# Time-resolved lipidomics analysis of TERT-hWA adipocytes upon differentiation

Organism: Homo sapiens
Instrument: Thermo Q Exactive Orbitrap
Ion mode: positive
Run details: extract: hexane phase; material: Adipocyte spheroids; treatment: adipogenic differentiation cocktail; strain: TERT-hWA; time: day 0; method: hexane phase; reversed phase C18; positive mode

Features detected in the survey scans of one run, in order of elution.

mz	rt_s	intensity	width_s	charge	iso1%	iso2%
766.579	807	1.4e5	16	-	-	-
775.530	807	1.3e5	16	-	-	-
606.788	807	4.5e4	86	-	-	-
743.502	809	1.9e5	11	-	-	-
652.673	809	1.4e5	16	1	43	-
759.476	809	1.1e5	11	-	-	-
659.500	809	8.9e4	19	-	-	-
767.619	809	6.1e4	32	-	-	-
624.642	809	6.0e4	16	-	-	-
596.610	812	8.9e4	16	-	-	-
830.809	812	5.9e4	142	-	-	-
763.554	812	4.2e4	27	-	-	-
818.190	815	2.2e5	21	1	78	69
662.573	815	1.9e5	13	1	44	-
633.486	815	8.6e4	13	-	-	-
683.503	815	7.6e4	11	-	-	-
674.776	815	4.1e4	75	-	-	-
420.260	820	4.2e4	43	-	-	-
309.168	820	4.1e4	48	-	-	-
583.450	823	9.6e4	19	-	-	-
778.578	823	8.9e4	16	-	-	-
783.534	823	8.2e4	16	-	-	-
502.520	823	3.8e4	13	-	-	-
591.497	826	2.3e5	16	1	38	-
586.542	826	9.2e4	13	-	-	-
541.451	828	4.1e4	59	-	-	-
726.288	831	1.8e5	13	1	65	43
334.223	831	6.2e4	236	-	-	-
286.202	831	4.4e4	217	-	-	-
373.140	831	4.0e4	13	-	-	-
293.136	831	3.7e4	16	-	-	-
575.317	834	1.2e5	13	-	-	-
346.032	834	3.7e4	29	-	-	-
296.244	834	3.6e4	24	-	-	-
462.147	836	5.3e4	164	-	-	-
710.519	836	5.2e4	81	-	-	-
708.819	836	4.4e4	40	-	-	-
476.906	836	3.7e4	38	-	-	-
742.763	836	3.6e4	21	-	-	-
668.596	839	1.1e5	24	-	-	-
